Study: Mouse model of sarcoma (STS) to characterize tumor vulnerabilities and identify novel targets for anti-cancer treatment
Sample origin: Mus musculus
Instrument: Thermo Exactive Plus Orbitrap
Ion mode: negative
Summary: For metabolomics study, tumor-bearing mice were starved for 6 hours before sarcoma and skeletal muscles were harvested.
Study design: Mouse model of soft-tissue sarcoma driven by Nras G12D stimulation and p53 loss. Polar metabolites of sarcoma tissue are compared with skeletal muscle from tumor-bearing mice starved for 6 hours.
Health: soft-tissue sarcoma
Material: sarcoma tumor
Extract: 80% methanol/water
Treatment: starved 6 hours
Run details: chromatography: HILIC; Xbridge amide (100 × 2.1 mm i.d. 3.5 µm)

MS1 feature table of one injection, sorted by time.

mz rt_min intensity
347.252 7.70 2.4e5
136.964 7.70 1.6e5
150.980 7.70 4.7e4
480.077 7.72 3.0e5
236.957 7.72 3.0e5
111.256 7.72 1.9e5
459.032 7.72 1.3e5
273.002 7.72 9.6e4
366.028 7.73 1.5e5
133.027 7.73 1.3e5
969.301 7.75 3.9e5
390.900 7.75 3.6e5
114.020 7.75 3.5e5
354.985 7.75 2.7e5
345.025 7.75 2.3e5
398.026 7.75 1.8e5
363.036 7.75 1.6e5
198.918 7.75 1.6e5
275.089 7.75 1.6e5
117.019 7.75 1.2e5
629.137 7.75 1.1e5
811.169 7.75 7.1e4
191.067 7.77 3.4e5
523.271 7.77 3.1e5
131.059 7.77 2.7e5
230.530 7.77 2.6e5
785.414 7.77 2.4e5
314.906 7.77 2.3e5
247.094 7.77 2.3e5
142.051 7.77 2.2e5
294.928 7.77 1.8e5
882.091 7.77 1.7e5
247.047 7.77 1.4e5
462.067 7.77 9.6e4
461.012 7.77 8.7e4
361.019 7.77 8.1e4
347.986 7.77 7.8e4
372.994 7.77 7.5e4
209.030 7.77 7.3e4
582.120 7.77 6.3e4
453.114 7.79 3.6e5
283.114 7.79 3.3e5
320.056 7.79 3.0e5
343.092 7.79 2.8e5
171.041 7.79 2.4e5
260.089 7.79 2.4e5
419.065 7.79 2.3e5
185.057 7.79 2.3e5
429.058 7.79 2.1e5
275.017 7.79 1.9e5
232.094 7.79 1.8e5
243.099 7.79 1.8e5
387.010 7.79 1.6e5
783.305 7.79 1.4e5
165.040 7.79 1.4e5
265.995 7.79 1.3e5
229.036 7.79 1.2e5
296.979 7.79 1.2e5
180.522 7.79 1.2e5
205.035 7.79 1.2e5
113.036 7.79 1.2e5
591.098 7.79 1.0e5
217.012 7.79 9.9e4
246.074 7.79 9.3e4
221.984 7.79 9.2e4
299.088 7.79 8.7e4
269.088 7.79 6.3e4
445.962 7.79 6.2e4
262.129 7.79 5.2e4
219.062 7.81 3.3e5
365.136 7.81 3.3e5
454.029 7.81 3.2e5
229.083 7.81 3.1e5
389.145 7.81 2.6e5
189.088 7.81 2.5e5
848.190 7.81 2.5e5
881.282 7.81 2.3e5
979.259 7.81 2.1e5
212.065 7.81 1.9e5
159.078 7.81 1.7e5
946.167 7.81 1.6e5
463.112 7.81 1.5e5
259.070 7.81 1.3e5
347.999 7.81 9.8e4
604.071 7.81 8.0e4
412.074 7.83 3.0e5
781.196 7.83 3.0e5
582.075 7.83 2.9e5
618.172 7.83 2.8e5
879.174 7.83 2.6e5
622.083 7.83 2.5e5
738.142 7.83 2.5e5
489.042 7.83 2.3e5
815.096 7.83 2.2e5
684.027 7.83 2.0e5
290.100 7.83 1.5e5
319.044 7.83 1.4e5
549.062 7.83 1.2e5
523.999 7.83 1.0e5
836.123 7.83 9.3e4
581.118 7.83 8.6e4
367.065 7.83 7.2e4
858.061 7.83 7.1e4
392.060 7.83 6.8e4
161.046 7.83 5.4e4
922.136 7.85 3.8e5
747.132 7.85 3.8e5
223.001 7.85 3.6e5
617.032 7.85 3.6e5
680.161 7.85 3.5e5
431.036 7.85 2.9e5
779.087 7.85 2.7e5
476.959 7.85 2.3e5
415.005 7.85 2.2e5
583.059 7.85 2.1e5
566.108 7.85 1.6e5
236.948 7.85 1.0e5
227.076 7.85 9.6e4
428.048 7.85 6.9e4
529.117 7.85 4.8e4
216.028 7.87 3.4e5
384.038 7.87 2.9e5
356.037 7.87 2.7e5
442.017 7.87 2.5e5
622.154 7.87 2.3e5
562.133 7.87 1.8e5
341.026 7.87 1.8e5
394.956 7.87 1.8e5
705.086 7.87 1.5e5
639.014 7.87 1.5e5
686.056 7.87 1.3e5
557.010 7.87 1.2e5
281.004 7.87 1.0e5
493.192 7.87 6.3e4
336.062 7.87 6.2e4
393.045 7.87 5.3e4
435.060 7.89 3.3e5
306.067 7.89 2.2e5
393.057 7.89 2.1e5
193.983 7.89 1.9e5
238.010 7.89 1.7e5
460.099 7.89 1.5e5
298.046 7.89 1.3e5
216.036 7.89 1.3e5
349.055 7.89 1.3e5
228.064 7.89 1.2e5
156.028 7.89 1.2e5
288.083 7.89 1.2e5
160.962 7.89 1.2e5
402.011 7.89 1.1e5
218.947 7.89 9.9e4
709.126 7.89 8.9e4
441.033 7.89 8.4e4
234.941 7.89 7.1e4
377.015 7.89 6.9e4
200.054 7.89 5.0e4
154.999 7.89 4.5e4
198.983 7.89 3.9e4
508.013 7.89 3.9e4
284.267 7.89 3.8e4
129.019 7.91 2.8e5
213.124 7.91 2.3e5
147.030 7.91 1.8e5
168.999 7.91 1.8e5
273.011 7.91 1.7e5
232.014 7.91 1.3e5
325.118 7.91 1.0e5
237.146 7.91 1.0e5
196.074 7.91 1.0e5
450.140 7.91 8.0e4
254.959 7.91 6.4e4
241.094 7.91 4.9e4
103.040 7.91 4.0e4
341.109 7.93 3.3e5
263.475 7.93 2.0e5
505.988 7.93 2.0e5
427.074 7.93 1.6e5
164.039 7.93 1.2e5
439.086 7.93 1.2e5
171.078 7.93 1.0e5
508.191 7.93 9.2e4
283.105 7.93 8.1e4
286.103 7.93 7.5e4
354.142 7.93 5.1e4
125.011 7.93 4.4e4
614.105 7.94 3.9e5
773.233 7.94 3.3e5
175.072 7.94 2.8e5
487.178 7.94 1.2e5
345.144 7.94 1.2e5
702.123 7.94 1.1e5
550.026 7.94 9.1e4
871.209 7.94 8.7e4
346.138 7.94 8.0e4
203.104 7.94 7.2e4
389.133 7.94 6.7e4
298.114 7.94 6.1e4
359.058 7.94 6.1e4
389.099 7.94 4.8e4
240.000 7.94 2.0e4
